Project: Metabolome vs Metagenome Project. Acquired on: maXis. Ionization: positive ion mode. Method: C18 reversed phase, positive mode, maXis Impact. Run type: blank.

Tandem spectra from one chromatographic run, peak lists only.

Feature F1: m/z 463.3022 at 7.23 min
[119.0869,694], [135.0064,958], [155.0643,606], [156.0735,639], [160.0272,617], [166.0863,639], [179.0341,804], [188.0750,826], [195.1135,661], [205.1242,727], [230.9354,837], [272.9608,881], [275.1098,804], [279.9582,727], [321.2075,1123], [325.3526,694], [327.1372,749], [337.1582,892], [337.1814,628], [339.2226,705], [345.2355,1432], [357.2290,991], [374.2369,804], [374.8602,617], [388.1351,672], [420.1726,639], [449.1600,661], [463.2990,10000]

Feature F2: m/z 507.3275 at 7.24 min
[107.0484,569], [111.0416,687], [127.0396,1285], [139.0766,550], [187.0812,638], [190.0649,746], [202.0777,736], [215.0832,559], [262.1012,589], [289.0854,540], [296.2098,609], [300.0267,569], [319.1469,569], [321.2278,589], [322.8832,579], [325.1985,609], [339.2164,1070], [351.8575,736], [357.2327,746], [371.0556,648], [371.1896,746], [380.1634,559], [388.7463,579], [401.8522,589], [412.4942,795], [460.7013,677], [467.2313,569], [507.3288,10000]

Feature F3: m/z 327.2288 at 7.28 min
[83.0496,1295], [95.0861,1140], [97.1021,1433], [107.0627,898], [125.0897,1416], [153.0729,1071], [153.1098,950], [161.0295,1053], [172.0858,1226], [172.9762,864], [181.0265,950], [181.1603,1140], [184.1317,933], [185.0122,1157], [187.1158,864], [187.2334,950], [197.0257,898], [204.9903,864], [214.0947,1416], [257.1618,950], [279.2300,898], [283.0365,950], [286.1184,984], [296.2918,1105], [310.3124,898], [311.2411,898], [325.2105,2505], [327.2287,10000]

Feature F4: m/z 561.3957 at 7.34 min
[180.8956,776], [218.9359,762], [223.8987,886], [240.9249,942], [243.1774,969], [252.9236,789], [257.2639,997], [291.2254,748], [293.1998,969], [293.8912,942], [301.1398,1537], [308.0719,803], [309.1895,956], [315.1957,789], [321.0461,817], [321.2420,942], [323.2598,1967], [323.3870,831], [331.9874,748], [345.2313,789], [355.2028,817], [373.2278,1233], [414.0136,748], [482.4268,831], [495.2741,789], [502.8103,817], [510.7717,859], [561.3940,10000]

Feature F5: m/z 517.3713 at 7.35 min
[116.0669,784], [117.8514,602], [193.1828,580], [202.0381,612], [202.0890,687], [211.0370,558], [211.2161,634], [301.1433,677], [305.2417,634], [305.9054,602], [312.8812,655], [315.1852,934], [321.1779,687], [321.8337,634], [345.2361,666], [351.3989,645], [356.1963,838], [368.8951,687], [377.1421,634], [385.1447,612], [387.2035,741], [399.1786,795], [401.1710,677], [403.7872,623], [421.0082,655], [423.7783,612], [457.2179,602], [517.3693,10000]

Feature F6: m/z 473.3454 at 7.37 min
[116.0733,724], [128.9522,778], [132.9881,1080], [150.8624,712], [150.9967,672], [172.0753,778], [185.0662,870], [225.9984,870], [265.1544,804], [273.0822,870], [273.1938,698], [298.0154,659], [309.1543,830], [327.2288,672], [329.2906,778], [337.2053,883], [339.2249,1344], [344.2021,712], [345.2446,817], [373.2297,870], [375.1948,659], [375.2641,712], [379.1869,712], [391.2035,698], [420.2415,672], [435.2768,712], [467.7897,778], [473.3424,10000]

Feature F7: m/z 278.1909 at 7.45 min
[85.0875,1014], [95.0863,1305], [105.0685,1272], [107.0874,1160], [117.0714,1610], [121.0246,934], [136.0663,1176], [143.0287,934], [149.0222,10000], [150.0272,3140], [151.1165,870], [152.9499,773], [155.0889,1014], [161.1432,886], [167.0381,1031], [178.0765,1675], [178.9781,789], [191.0893,1160], [192.0919,805], [194.9021,966], [200.9488,757], [205.1052,950], [218.1071,2319], [237.1300,886], [252.9298,773], [273.1019,934], [276.2021,837], [278.1945,1031]

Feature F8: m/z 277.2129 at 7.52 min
[91.0530,1272], [95.0841,972], [103.0568,1255], [105.0686,1572], [110.9690,1149], [117.0716,1131], [121.0233,2598], [122.0292,1643], [128.0643,1060], [129.0697,1785], [141.0669,989], [144.9897,1166], [147.1183,1007], [149.0237,10000], [149.1022,1272], [174.0499,1272], [179.0856,1962], [191.0791,1060], [191.0975,1183], [191.1929,989], [192.0813,1078], [205.1059,1272], [212.9241,1166], [222.0145,1025], [233.1356,1891], [247.1585,1131], [248.9400,1042], [259.1197,972]

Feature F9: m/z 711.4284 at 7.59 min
[112.0522,990], [129.1038,1387], [181.0052,1030], [199.9975,1149], [242.9295,990], [283.0868,1129], [301.1260,1109], [305.8950,1366], [318.1780,970], [327.2917,1228], [343.2373,990], [347.0376,990], [358.1838,1089], [363.1708,1208], [406.9852,1050], [407.2820,1010], [414.8368,1010], [437.1939,1346], [454.8698,1050], [464.1296,1188], [471.6806,1465], [483.7420,1129], [530.7817,990], [558.2272,1208], [585.0848,1089], [643.2719,1010], [708.4940,1050], [711.4313,10000]

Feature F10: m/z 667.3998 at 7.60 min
[133.1671,662], [151.8800,618], [161.0196,803], [164.9278,781], [176.1228,694], [207.8695,629], [209.1067,716], [215.1055,618], [281.0803,618], [291.2018,607], [300.8882,987], [303.1269,770], [304.1591,662], [315.1712,629], [345.2366,759], [349.6684,748], [363.2092,1160], [375.1683,618], [395.1813,640], [400.2480,684], [412.8820,684], [421.3226,781], [478.8446,705], [504.3719,727], [514.2554,684], [622.0295,814], [662.8867,629], [667.4009,10000]

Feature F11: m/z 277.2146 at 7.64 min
[91.0644,870], [94.8769,1041], [95.0881,823], [96.9993,839], [107.0833,839], [117.0844,931], [121.0322,3896], [123.0438,1056], [129.0675,916], [130.0405,870], [136.0664,931], [148.8257,1025], [149.0235,10000], [150.0268,1133], [168.9139,854], [178.0752,854], [179.0874,1025], [183.9080,963], [190.0759,1025], [190.1170,1041], [191.0849,2578], [204.0381,854], [205.0963,1257], [226.0228,854], [233.1395,1444], [246.1252,854], [259.9397,870], [275.2714,1025]

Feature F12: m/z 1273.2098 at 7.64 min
[84.0419,1125], [102.0563,1169], [120.0811,2338], [128.8801,938], [129.1033,1125], [165.1019,5151], [166.1047,1183], [230.1166,1646], [242.0804,2063], [259.1092,1227], [261.1261,1515], [261.1591,967], [276.1362,10000], [277.1360,1674], [389.2180,2323], [390.2207,1183], [434.9413,1140], [474.3195,1342], [488.2889,1356], [489.2914,1487], [502.2969,1169], [528.3619,1025], [601.3551,1472], [630.3815,1572], [858.9470,952], [1236.1869,1198], [1268.4772,1227], [1273.2258,1385]

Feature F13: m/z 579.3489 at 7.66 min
[145.1023,718], [175.0453,750], [240.9228,600], [247.0773,632], [261.1076,600], [268.3299,632], [285.2721,600], [299.1801,622], [300.8950,718], [301.1367,1179], [302.1441,665], [305.2178,696], [311.2728,815], [319.1468,611], [322.6760,632], [378.8737,804], [383.2743,622], [437.1870,686], [472.2248,611], [476.8020,686], [493.2411,761], [501.1445,836], [537.4020,632], [553.3158,686], [575.4135,922], [576.4207,729], [577.4162,1179], [579.3497,10000]

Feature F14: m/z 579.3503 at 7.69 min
[144.0769,943], [177.1453,930], [243.0752,743], [250.9579,956], [255.0527,876], [268.1691,770], [285.1715,1554], [286.1868,850], [300.8744,797], [301.1368,2178], [302.1390,1155], [303.1847,2417], [304.1869,956], [307.2282,1248], [308.8925,810], [311.7150,837], [317.7776,743], [321.2389,743], [343.2227,1647], [375.2452,850], [377.0766,837], [385.1722,770], [392.8177,797], [422.8006,743], [492.7514,903], [576.4149,3120], [577.4097,1819], [579.3482,10000]

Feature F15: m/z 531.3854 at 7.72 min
[93.9323,1065], [140.0394,959], [155.0099,692], [176.0542,759], [176.1835,759], [218.9340,906], [229.0752,759], [237.1669,706], [249.1629,972], [255.1225,746], [256.0601,772], [273.1831,1025], [278.9048,666], [285.1747,679], [300.1748,732], [303.1866,1292], [325.2164,706], [328.9952,1478], [331.2201,652], [335.2919,759], [349.2224,706], [361.8427,652], [408.9810,786], [433.2307,879], [449.2022,1039], [515.1934,652], [524.3484,772], [531.3874,10000]

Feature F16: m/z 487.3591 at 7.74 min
[136.0593,784], [138.0608,951], [139.9970,578], [158.9651,784], [162.9956,630], [179.0260,681], [184.8932,630], [186.0845,707], [196.9364,745], [222.9248,836], [254.1136,681], [267.1653,591], [274.9843,758], [278.1581,938], [281.0934,578], [284.8689,964], [285.9873,745], [291.1913,656], [303.1833,1182], [327.2197,591], [341.2149,578], [342.8996,643], [356.4026,604], [403.8270,668], [412.8735,681], [473.0457,758], [485.1069,617], [487.3593,10000]

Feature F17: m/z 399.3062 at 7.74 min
[103.0387,771], [131.0602,1059], [136.0639,725], [139.0507,782], [149.1435,598], [163.1479,587], [193.0307,944], [231.0256,633], [233.9661,633], [260.9180,863], [263.2351,702], [267.1588,1185], [273.2662,645], [289.1663,633], [296.2946,886], [297.0759,737], [297.2952,587], [311.1835,598], [320.1027,714], [321.3274,806], [327.1550,771], [343.2317,737], [379.3078,955], [381.3074,1461], [382.2591,737], [384.3179,633], [397.2426,679], [399.3070,10000]

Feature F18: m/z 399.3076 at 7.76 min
[110.0703,664], [112.0459,690], [114.9687,859], [115.9556,729], [147.0846,1211], [168.1035,781], [172.0780,977], [177.1213,651], [186.1062,925], [211.1467,833], [212.1735,690], [215.0237,690], [240.9258,703], [247.0210,964], [287.0911,690], [293.2099,677], [296.2988,1068], [297.3039,677], [299.2262,716], [315.1639,703], [320.7041,742], [329.2294,872], [340.8585,755], [342.2619,781], [369.2540,742], [383.1352,703], [397.3169,1302], [399.3077,10000]

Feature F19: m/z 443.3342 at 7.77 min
[124.1199,1158], [125.0897,1069], [159.9718,1266], [166.0897,1141], [173.0756,963], [185.1366,927], [188.0967,980], [200.9319,856], [222.0886,1069], [223.1237,927], [225.1266,1105], [249.1784,1177], [263.1223,856], [266.2595,1266], [279.0208,1088], [283.0733,873], [296.0728,963], [296.2920,927], [305.9262,1301], [311.2482,873], [325.2162,891], [331.2886,945], [356.0349,873], [359.1777,963], [359.2504,1016], [403.2400,1088], [441.2239,945], [443.3309,10000]

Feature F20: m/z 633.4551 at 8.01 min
[185.1312,902], [224.0304,1073], [237.1026,809], [269.0826,824], [274.9383,964], [285.1409,793], [285.1677,793], [288.9197,871], [300.8724,995], [301.1435,1306], [303.1682,840], [310.8696,793], [329.1718,871], [339.2090,1664], [341.2588,778], [347.0598,886], [351.2473,980], [352.2551,1384], [354.9855,980], [366.1321,855], [387.2465,871], [400.2716,995], [400.8445,840], [459.0982,902], [493.3868,1166], [499.8015,778], [589.4061,793], [633.4528,10000]

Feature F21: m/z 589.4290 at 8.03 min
[201.1631,956], [203.2040,847], [205.0786,724], [227.1326,724], [245.1188,670], [249.1659,874], [261.2232,984], [265.1513,670], [281.0402,792], [287.1619,751], [295.2047,710], [299.1870,683], [300.8894,1284], [311.2482,710], [313.2101,697], [319.2735,1202], [321.2319,820], [325.2701,820], [339.0296,984], [379.3459,847], [409.3589,792], [415.0537,929], [416.1399,792], [439.9138,888], [443.2139,724], [475.9906,888], [547.3883,724], [589.4260,10000]

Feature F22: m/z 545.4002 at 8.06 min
[94.0711,916], [193.0170,572], [196.0166,572], [205.2152,618], [215.0003,847], [216.9256,675], [233.1216,572], [240.8641,618], [240.9258,778], [244.0772,629], [256.8909,595], [266.1687,641], [273.2235,652], [280.2368,1075], [287.2023,824], [303.2235,675], [311.1921,709], [322.9009,618], [327.2224,858], [343.2253,801], [411.4771,789], [434.3981,755], [437.7025,675], [463.4274,583], [486.2505,663], [528.4754,606], [543.3168,984], [545.4030,10000]

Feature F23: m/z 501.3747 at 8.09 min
[118.9698,486], [149.0758,452], [152.0736,402], [158.9615,377], [164.9227,427], [170.9689,544], [200.1466,410], [200.9261,394], [213.1651,452], [218.9300,377], [238.1016,511], [239.2318,561], [242.9326,494], [256.0982,662], [263.1450,578], [294.1844,419], [302.1446,511], [323.3048,410], [328.2260,369], [337.2093,435], [373.2333,427], [382.0455,477], [398.2440,419], [412.3569,435], [459.2432,394], [479.0533,444], [499.7926,528], [501.3750,10000]

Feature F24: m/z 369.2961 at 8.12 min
[53.9255,548], [53.9722,759], [117.0714,739], [121.1020,570], [141.1047,717], [158.9751,685], [164.9302,517], [173.1305,591], [184.0805,685], [203.0764,633], [222.9129,559], [258.2213,591], [283.1101,559], [286.7880,485], [289.1562,496], [293.2167,612], [311.1850,570], [313.0605,538], [324.3188,580], [325.2377,591], [327.2298,2932], [328.2338,1519], [329.2391,496], [337.7861,728], [341.2366,496], [346.2380,622], [350.2780,559], [369.2944,10000]

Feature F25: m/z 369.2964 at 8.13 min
[109.0984,748], [117.0520,762], [128.1071,983], [133.0776,914], [137.0536,762], [149.0197,1053], [149.0609,859], [164.9328,720], [191.0720,900], [201.0728,720], [214.9624,789], [225.1326,748], [228.2184,734], [233.1186,956], [243.8723,803], [251.1309,997], [256.9610,748], [295.2832,762], [296.0865,789], [297.9881,789], [305.2207,748], [317.2035,928], [324.3280,1108], [325.2270,734], [327.2291,3394], [329.2474,983], [343.2151,776], [369.2970,10000]

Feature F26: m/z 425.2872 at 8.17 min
[141.0907,512], [155.0668,552], [169.1284,643], [174.0447,432], [184.0374,643], [184.0752,432], [217.0487,492], [226.9530,512], [231.0563,442], [244.8700,482], [257.1301,502], [262.9000,462], [279.1638,492], [280.8637,432], [313.2085,1104], [324.3211,723], [325.2738,592], [325.3133,452], [341.2369,532], [342.8443,1024], [346.7601,442], [354.8696,442], [371.1055,512], [381.2379,452], [389.2796,572], [407.3464,663], [414.8960,592], [425.2861,10000]

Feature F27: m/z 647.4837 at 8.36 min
[136.0781,998], [137.0122,1161], [149.0979,1035], [159.1137,1016], [175.0462,1343], [194.0524,1180], [255.0609,998], [255.8329,1416], [293.1001,1180], [296.2293,1071], [301.2127,3557], [315.1844,1434], [319.1638,1161], [321.1486,1180], [327.2380,1252], [329.1836,1343], [333.2376,1143], [334.2945,944], [341.3610,1016], [349.1327,962], [359.3130,1035], [372.2279,1470], [402.9887,1161], [409.0373,1089], [414.2848,1089], [431.2842,1071], [540.3015,962], [647.4827,10000]

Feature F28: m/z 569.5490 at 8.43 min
[90.9801,744], [97.0489,891], [99.0253,1049], [111.1202,733], [117.0373,2255], [123.1193,970], [141.1187,1105], [147.0932,880], [211.1853,756], [219.1224,868], [245.1236,733], [268.1204,789], [273.2455,970], [284.2998,823], [285.2826,744], [301.2133,970], [301.2392,778], [303.1503,767], [312.3394,902], [313.3018,2164], [315.2051,800], [317.2606,1882], [323.2329,857], [327.2411,936], [397.1762,767], [552.5416,1804], [553.5368,981], [569.5488,10000]

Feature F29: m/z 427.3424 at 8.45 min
[115.0020,477], [126.1317,496], [149.1379,506], [158.9644,584], [163.0712,515], [204.1170,486], [213.1297,623], [215.1253,477], [217.1595,584], [221.1188,856], [231.2220,545], [233.1213,496], [233.1850,613], [237.1298,496], [239.1576,535], [269.1966,515], [279.1536,496], [291.0625,506], [315.1252,515], [325.2235,555], [338.3310,662], [360.2678,603], [368.3726,515], [373.2265,506], [413.2057,545], [425.2941,992], [425.3643,710], [427.3440,10000]

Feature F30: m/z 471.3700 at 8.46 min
[72.0490,912], [136.0609,788], [136.1212,912], [144.1071,1020], [149.1379,1005], [159.0421,881], [174.0309,943], [227.9658,958], [233.2306,881], [239.9914,958], [240.9131,1576], [290.0764,1005], [313.2114,1020], [327.1876,927], [328.2384,974], [368.8115,850], [368.8764,1005], [378.1393,912], [378.9940,1097], [400.2841,819], [413.3067,912], [415.2043,912], [430.2367,865], [433.2893,974], [469.2716,865], [469.3272,804], [469.7494,804], [471.3698,10000]
